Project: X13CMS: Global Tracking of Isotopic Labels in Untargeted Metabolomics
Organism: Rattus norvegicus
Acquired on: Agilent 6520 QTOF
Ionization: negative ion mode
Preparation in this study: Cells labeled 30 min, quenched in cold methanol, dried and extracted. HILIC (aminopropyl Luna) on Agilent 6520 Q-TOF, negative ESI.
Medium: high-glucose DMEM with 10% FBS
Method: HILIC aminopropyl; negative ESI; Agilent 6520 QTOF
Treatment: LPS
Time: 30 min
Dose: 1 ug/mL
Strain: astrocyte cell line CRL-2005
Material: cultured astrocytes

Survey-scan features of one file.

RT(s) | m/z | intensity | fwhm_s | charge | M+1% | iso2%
907 | 589.664 | 4.7e3 | 11 | - | - | -
907 | 674.512 | 4.7e3 | 9 | - | - | -
907 | 708.483 | 4.6e3 | 8 | - | - | -
907 | 559.591 | 4.6e3 | 10 | - | - | -
907 | 647.621 | 4.2e3 | 11 | - | - | -
907 | 786.502 | 4.1e3 | 9 | - | - | -
907 | 861.475 | 4.0e3 | 10 | - | - | -
907 | 241.919 | 4.0e3 | 15 | - | - | -
907 | 705.486 | 3.9e3 | 8 | - | - | -
907 | 782.511 | 3.6e3 | 9 | 1 | 59 | -
907 | 675.513 | 3.5e3 | 7 | - | - | -
907 | 709.575 | 3.4e3 | 10 | - | - | -
907 | 707.575 | 3.4e3 | 10 | - | - | -
907 | 887.450 | 3.4e3 | 9 | - | - | -
907 | 682.500 | 3.3e3 | 7 | - | - | -
907 | 359.833 | 3.3e3 | 14 | - | - | -
907 | 587.571 | 3.1e3 | 9 | - | - | -
907 | 663.062 | 2.9e3 | 5 | - | - | -
907 | 634.086 | 2.7e3 | 9 | - | - | -
907 | 694.042 | 2.6e3 | 8 | - | - | -
908 | 736.460 | 9.0e3 | 10 | 1 | 60 | 65
908 | 280.129 | 6.4e3 | 7 | - | - | -
908 | 854.376 | 5.9e3 | 9 | - | - | -
908 | 734.465 | 5.9e3 | 9 | - | - | -
908 | 970.291 | 5.4e3 | 8 | - | - | -
908 | 852.380 | 5.3e3 | 9 | - | - | -
908 | 735.463 | 5.1e3 | 6 | - | - | -
908 | 332.169 | 5.0e3 | 7 | 2 | 45 | -
908 | 706.484 | 4.9e3 | 8 | - | - | -
908 | 972.287 | 4.5e3 | 9 | - | - | -
908 | 1026.251 | 4.0e3 | 8 | - | - | -
908 | 856.375 | 3.8e3 | 8 | - | - | -
908 | 850.387 | 3.7e3 | 8 | - | - | -
908 | 910.342 | 3.7e3 | 8 | - | - | -
908 | 1028.250 | 3.7e3 | 11 | - | - | -
908 | 709.476 | 3.7e3 | 8 | - | - | -
908 | 569.238 | 3.6e3 | 10 | - | - | -
908 | 764.443 | 3.6e3 | 6 | - | - | -
908 | 914.339 | 3.5e3 | 7 | - | - | -
908 | 767.435 | 3.3e3 | 7 | - | - | -
908 | 1030.245 | 3.3e3 | 10 | - | - | -
908 | 693.043 | 3.1e3 | 8 | - | - | -
908 | 966.310 | 3.0e3 | 10 | - | - | -
908 | 740.458 | 2.7e3 | 8 | - | - | -
908 | 722.020 | 2.7e3 | 6 | - | - | -
909 | 274.123 | 1.4e4 | 8 | 2 | 23 | -
909 | 290.845 | 1.3e4 | 5 | - | - | -
909 | 73.030 | 1.1e4 | 9 | - | - | -
909 | 234.885 | 1.0e4 | 6 | - | - | -
909 | 189.970 | 9.8e3 | 9 | - | - | -
909 | 272.116 | 7.1e3 | 8 | - | - | -
909 | 287.139 | 6.3e3 | 8 | 2 | 31 | -
909 | 259.109 | 6.0e3 | 11 | - | - | -
909 | 350.801 | 5.6e3 | 4 | - | - | -
909 | 490.761 | 4.4e3 | 4 | - | - | -
909 | 348.804 | 4.1e3 | 4 | - | - | -
909 | 278.827 | 3.8e3 | 4 | - | - | -
909 | 236.882 | 3.2e3 | 5 | - | - | -
909 | 325.163 | 2.6e3 | 5 | - | - | -
910 | 104.953 | 1.3e4 | 6 | - | - | -
910 | 232.887 | 1.0e4 | 6 | - | - | -
910 | 374.846 | 8.6e3 | 6 | - | - | -
910 | 294.840 | 8.1e3 | 5 | - | - | -
910 | 174.930 | 7.6e3 | 8 | - | - | -
910 | 318.884 | 7.3e3 | 6 | - | - | -
910 | 372.848 | 6.9e3 | 5 | - | - | -
910 | 456.849 | 6.2e3 | 5 | - | - | -
910 | 514.806 | 5.7e3 | 5 | - | - | -
910 | 454.851 | 5.4e3 | 5 | - | - | -
910 | 302.871 | 5.2e3 | 4 | - | - | -
910 | 146.982 | 4.8e3 | 6 | - | - | -
910 | 176.926 | 4.7e3 | 7 | - | - | -
910 | 376.843 | 4.5e3 | 4 | - | - | -
910 | 242.917 | 4.2e3 | 6 | - | - | -
910 | 300.875 | 4.2e3 | 4 | - | - | -
910 | 266.115 | 4.0e3 | 8 | - | - | -
910 | 268.957 | 3.1e3 | 6 | - | - | -
910 | 384.873 | 2.8e3 | 4 | - | - | -
911 | 179.054 | 1.4e4 | 53 | - | - | -
911 | 398.890 | 1.3e4 | 7 | - | - | -
911 | 44.999 | 1.3e4 | 10 | - | - | -
911 | 396.892 | 1.3e4 | 7 | - | - | -
911 | 480.894 | 9.8e3 | 7 | - | - | -
911 | 478.895 | 9.7e3 | 7 | - | - | -
911 | 239.075 | 8.6e3 | 24 | - | - | -
911 | 92.034 | 8.2e3 | 18 | - | - | -
911 | 324.918 | 6.2e3 | 7 | - | - | -
911 | 536.853 | 5.5e3 | 5 | - | - | -
911 | 406.921 | 5.2e3 | 7 | - | - | -
911 | 596.809 | 5.1e3 | 4 | - | - | -
911 | 488.923 | 4.9e3 | 7 | - | - | -
911 | 167.064 | 4.8e3 | 46 | - | - | -
911 | 400.887 | 4.6e3 | 6 | - | - | -
911 | 184.958 | 4.0e3 | 7 | - | - | -
911 | 540.848 | 3.9e3 | 4 | - | - | -
911 | 408.918 | 3.7e3 | 6 | - | - | -
911 | 482.891 | 3.5e3 | 6 | - | - | -
911 | 260.926 | 3.1e3 | 5 | - | - | -
911 | 172.014 | 2.8e3 | 17 | - | - | -
911 | 244.914 | 2.6e3 | 4 | - | - | -
